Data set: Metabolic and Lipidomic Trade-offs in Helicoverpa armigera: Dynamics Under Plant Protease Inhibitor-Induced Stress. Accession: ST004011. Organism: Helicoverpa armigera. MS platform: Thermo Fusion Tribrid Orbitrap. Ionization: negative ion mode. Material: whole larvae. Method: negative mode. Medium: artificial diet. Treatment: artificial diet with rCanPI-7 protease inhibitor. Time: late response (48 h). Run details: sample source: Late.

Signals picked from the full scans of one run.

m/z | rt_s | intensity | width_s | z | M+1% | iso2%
445.896 | 978 | 1.3e4 | 114 | - | - | -
326.984 | 978 | 1.3e4 | 135 | - | - | -
820.734 | 978 | 1.1e4 | 93 | - | - | -
473.284 | 978 | 1.0e4 | 65 | - | - | -
296.891 | 980 | 7.4e4 | 120 | - | - | -
560.810 | 980 | 4.6e4 | 105 | - | - | -
569.845 | 980 | 1.8e4 | 107 | - | - | -
766.770 | 980 | 1.2e4 | 104 | - | - | -
328.169 | 980 | 1.2e4 | 71 | - | - | -
834.757 | 980 | 1.1e4 | 88 | - | - | -
377.274 | 982 | 5.4e4 | 131 | - | - | -
696.785 | 982 | 5.3e4 | 104 | - | - | -
379.269 | 982 | 3.7e4 | 119 | - | - | -
491.361 | 982 | 2.3e4 | 116 | - | - | -
618.768 | 982 | 1.9e4 | 100 | - | - | -
614.921 | 982 | 1.5e4 | 113 | - | - | -
1034.726 | 982 | 1.3e4 | 95 | - | - | -
449.856 | 982 | 1.2e4 | 100 | - | - | -
444.899 | 982 | 1.1e4 | 16 | - | - | -
401.926 | 983 | 5.8e4 | 132 | - | - | -
609.559 | 983 | 4.9e4 | 105 | - | - | -
731.836 | 983 | 2.6e4 | 109 | - | - | -
822.732 | 983 | 1.5e4 | 98 | - | - | -
436.860 | 983 | 1.5e4 | 108 | - | - | -
682.909 | 983 | 1.3e4 | 98 | - | - | -
285.208 | 983 | 1.2e4 | 131 | - | - | -
240.929 | 985 | 5.0e4 | 135 | - | - | -
558.813 | 985 | 4.7e4 | 109 | - | - | -
581.528 | 985 | 4.2e4 | 112 | 1 | 36 | -
375.911 | 985 | 2.2e4 | 129 | 1 | 37 | -
684.759 | 985 | 1.7e4 | 80 | - | - | -
707.817 | 985 | 1.6e4 | 91 | - | - | -
311.202 | 985 | 1.2e4 | 109 | - | - | -
789.795 | 985 | 1.1e4 | 97 | - | - | -
595.860 | 987 | 4.0e4 | 114 | - | - | -
832.760 | 987 | 3.5e4 | 102 | - | - | -
900.748 | 987 | 2.7e4 | 104 | - | - | -
478.946 | 987 | 1.5e4 | 110 | - | - | -
734.910 | 987 | 1.1e4 | 41 | - | - | -
686.756 | 989 | 2.0e4 | 98 | - | - | -
311.169 | 989 | 1.9e4 | 126 | - | - | -
752.747 | 989 | 1.6e4 | 95 | - | - | -
774.801 | 991 | 7.9e4 | 115 | 1 | 16 | -
265.149 | 991 | 2.2e4 | 103 | - | - | -
630.794 | 991 | 1.8e4 | 104 | - | - | -
708.811 | 991 | 1.6e4 | 107 | - | - | -
1036.723 | 991 | 1.2e4 | 97 | - | - | -
681.353 | 991 | 1.2e4 | 34 | - | - | -
734.795 | 991 | 1.1e4 | 82 | - | - | -
638.826 | 992 | 1.1e5 | 114 | - | - | -
323.910 | 992 | 2.1e4 | 116 | - | - | -
393.895 | 992 | 1.1e4 | 107 | - | - | -
694.788 | 994 | 5.2e4 | 107 | - | - | -
762.776 | 994 | 4.1e4 | 104 | - | - | -
572.835 | 994 | 1.9e4 | 112 | - | - | -
721.807 | 994 | 1.6e4 | 95 | - | - | -
571.499 | 994 | 1.1e4 | 88 | - | - | -
459.885 | 996 | 3.5e4 | 113 | - | - | -
653.820 | 996 | 1.5e4 | 104 | - | - | -
1104.711 | 996 | 1.2e4 | 66 | - | - | -
799.824 | 998 | 1.8e4 | 106 | - | - | -
430.926 | 998 | 1.3e4 | 125 | - | - | -
840.792 | 1001 | 8.2e4 | 115 | - | - | -
597.857 | 1001 | 1.3e4 | 107 | - | - | -
565.127 | 1001 | 1.2e4 | 102 | - | - | -
830.763 | 1007 | 3.5e4 | 107 | - | - | -
663.848 | 1007 | 3.2e4 | 111 | - | - | -
610.563 | 1007 | 2.1e4 | 104 | - | - | -
325.185 | 1007 | 1.9e4 | 116 | - | - | -
639.829 | 1007 | 1.2e4 | 107 | - | - | -
571.842 | 1007 | 1.1e4 | 105 | - | - | -
700.801 | 1007 | 1.0e4 | 11 | - | - | -
773.805 | 1009 | 2.4e4 | 102 | - | - | -
637.591 | 1009 | 2.0e4 | 102 | - | - | -
546.934 | 1009 | 1.5e4 | 112 | - | - | -
670.823 | 1009 | 1.5e4 | 90 | - | - | -
602.836 | 1009 | 1.2e4 | 57 | - | - | -
740.809 | 1009 | 1.1e4 | 91 | - | - | -
633.115 | 1009 | 1.1e4 | 107 | - | - | -
972.751 | 1009 | 1.0e4 | 30 | - | - | -
910.777 | 1010 | 3.9e4 | 115 | - | - | -
637.832 | 1010 | 2.3e4 | 107 | - | - | -
821.307 | 1010 | 1.3e4 | 41 | - | - | -
916.703 | 1012 | 1.3e4 | 39 | - | - | -
706.814 | 1014 | 9.6e4 | 115 | - | - | -
581.870 | 1014 | 1.7e4 | 122 | - | - | -
585.832 | 1014 | 1.5e4 | 104 | - | - | -
462.960 | 1014 | 1.4e4 | 120 | - | - | -
655.353 | 1014 | 1.2e4 | 56 | - | - | -
655.817 | 1014 | 1.1e4 | 82 | - | - | -
527.873 | 1016 | 4.5e4 | 111 | - | - | -
513.883 | 1016 | 1.6e4 | 116 | - | - | -
497.139 | 1016 | 1.4e4 | 123 | - | - | -
720.791 | 1016 | 1.2e4 | 102 | - | - | -
870.770 | 1016 | 1.0e4 | 54 | - | - | -
642.843 | 1018 | 2.5e4 | 88 | - | - | -
429.151 | 1019 | 1.9e4 | 129 | - | - | -
554.909 | 1019 | 1.1e4 | 100 | - | - | -
881.799 | 1019 | 1.0e4 | 41 | - | - | -
671.822 | 1021 | 2.2e4 | 86 | 1 | 48 | -
942.774 | 1021 | 1.5e4 | 56 | - | - | -
603.834 | 1021 | 1.4e4 | 73 | - | - | -
768.789 | 1021 | 1.2e4 | 50 | - | - | -
915.792 | 1021 | 1.1e4 | 27 | - | - | -
802.783 | 1021 | 1.1e4 | 23 | - | - | -
908.780 | 1023 | 5.9e4 | 111 | - | - | -
511.886 | 1023 | 4.5e4 | 127 | - | - | -
307.923 | 1023 | 1.6e4 | 128 | - | - | -
857.782 | 1025 | 1.1e4 | 86 | - | - | -
758.333 | 1025 | 1.1e4 | 41 | - | - | -
579.874 | 1026 | 5.2e4 | 127 | - | - | -
641.844 | 1026 | 2.6e4 | 93 | - | - | -
739.810 | 1026 | 2.4e4 | 59 | - | - | -
665.845 | 1028 | 1.2e4 | 109 | - | - | -
716.346 | 1028 | 1.0e4 | 27 | - | - | -
328.169 | 1028 | 1.0e4 | 16 | - | - | -
842.789 | 1030 | 5.7e4 | 113 | - | - | -
705.818 | 1030 | 2.4e4 | 109 | - | - | -
909.780 | 1030 | 2.3e4 | 84 | - | - | -
809.853 | 1030 | 2.1e4 | 109 | - | - | -
410.958 | 1030 | 1.7e4 | 125 | - | - | -
791.328 | 1030 | 1.4e4 | 75 | - | - | -
663.435 | 1030 | 1.2e4 | 43 | - | - | -
675.838 | 1032 | 3.3e4 | 56 | - | - | -
318.948 | 1032 | 1.6e4 | 93 | - | - | -
360.975 | 1032 | 1.4e4 | 131 | - | - | -
444.899 | 1032 | 1.1e4 | 59 | - | - | -
701.103 | 1032 | 1.0e4 | 107 | - | - | -
607.850 | 1034 | 2.0e4 | 75 | - | - | -
640.823 | 1034 | 1.8e4 | 107 | - | - | -
599.531 | 1034 | 1.3e4 | 84 | - | - | -
938.758 | 1034 | 1.1e4 | 75 | - | - | -
995.291 | 1034 | 1.1e4 | 16 | - | - | -
378.277 | 1035 | 1.1e4 | 100 | - | - | -
664.829 | 1035 | 1.0e4 | 105 | - | - | -
676.836 | 1037 | 2.8e4 | 88 | - | - | -
265.951 | 1037 | 2.7e4 | 134 | - | - | -
698.782 | 1037 | 1.8e4 | 102 | - | - | -
717.846 | 1037 | 1.4e4 | 111 | - | - | -
776.798 | 1037 | 1.4e4 | 105 | - | - | -
1010.761 | 1037 | 1.2e4 | 75 | - | - | -
733.834 | 1037 | 1.0e4 | 97 | - | - | -
1112.742 | 1039 | 1.8e4 | 84 | 1 | 73 | -
573.856 | 1039 | 1.2e4 | 73 | - | - | -
700.801 | 1039 | 1.1e4 | 22 | - | - | -
362.938 | 1039 | 1.0e4 | 95 | - | - | -
976.767 | 1041 | 4.0e4 | 113 | 1 | 50 | 77
710.830 | 1041 | 3.4e4 | 81 | 1 | 36 | -
1044.755 | 1041 | 2.5e4 | 106 | - | - | -
841.793 | 1041 | 2.3e4 | 99 | - | - | -
738.811 | 1041 | 1.7e4 | 68 | - | - | -
825.322 | 1041 | 1.6e4 | 65 | - | - | -
867.812 | 1041 | 1.5e4 | 95 | - | - | -
574.855 | 1041 | 1.2e4 | 70 | - | - | -
528.854 | 1041 | 1.1e4 | 98 | - | - | -
1046.752 | 1043 | 2.1e4 | 102 | - | - | -
709.831 | 1044 | 3.1e4 | 86 | - | - | -
660.368 | 1044 | 1.7e4 | 47 | - | - | -
666.923 | 1044 | 1.6e4 | 122 | - | - | -
689.347 | 1044 | 1.3e4 | 75 | - | - | -
812.812 | 1046 | 3.1e4 | 84 | - | - | -
807.797 | 1046 | 1.9e4 | 77 | - | - | -
806.799 | 1046 | 1.7e4 | 79 | - | - | -
649.858 | 1046 | 1.5e4 | 118 | - | - | -
723.341 | 1046 | 1.2e4 | 66 | - | - | -
779.816 | 1046 | 1.1e4 | 68 | - | - | -
944.771 | 1046 | 1.0e4 | 22 | - | - | -
734.911 | 1046 | 1.0e4 | 66 | - | - | -
744.824 | 1048 | 3.2e4 | 83 | 1 | 44 | -
875.785 | 1048 | 1.5e4 | 90 | - | - | -
757.335 | 1048 | 1.5e4 | 70 | - | - | -
1147.735 | 1048 | 1.2e4 | 63 | - | - | -
695.506 | 1048 | 1.1e4 | 41 | - | - | -
716.347 | 1048 | 1.1e4 | 27 | - | - | -
743.825 | 1050 | 3.1e4 | 68 | - | - | -
741.865 | 1050 | 2.8e4 | 120 | - | - | -
846.805 | 1050 | 2.8e4 | 81 | - | - | -
914.793 | 1050 | 2.4e4 | 65 | - | - | -
1079.747 | 1050 | 1.4e4 | 20 | - | - | -
677.835 | 1050 | 1.3e4 | 77 | - | - | -
1180.730 | 1050 | 1.3e4 | 93 | 1 | 96 | -
818.827 | 1050 | 1.3e4 | 29 | - | - | -
893.310 | 1050 | 1.3e4 | 84 | - | - | -
1029.284 | 1050 | 1.2e4 | 32 | - | - | -
860.315 | 1050 | 1.2e4 | 52 | - | - | -
724.340 | 1050 | 1.1e4 | 23 | - | - | -
681.851 | 1052 | 4.4e4 | 61 | - | - | -
845.807 | 1052 | 2.7e4 | 83 | - | - | -
913.795 | 1052 | 2.2e4 | 74 | - | - | -
1118.756 | 1052 | 1.8e4 | 25 | - | - | -
1045.754 | 1052 | 1.5e4 | 77 | - | - | -
1011.759 | 1052 | 1.5e4 | 75 | 1 | 81 | -
723.537 | 1052 | 1.2e4 | 75 | - | - | -
691.467 | 1052 | 1.2e4 | 79 | - | - | -
935.800 | 1052 | 1.1e4 | 95 | - | - | -
927.304 | 1052 | 1.1e4 | 38 | - | - | -
1084.763 | 1053 | 2.2e4 | 34 | - | - | -
943.772 | 1053 | 2.0e4 | 50 | - | - | -
598.936 | 1053 | 1.8e4 | 99 | - | - | -
830.337 | 1053 | 1.7e4 | 49 | - | - | -
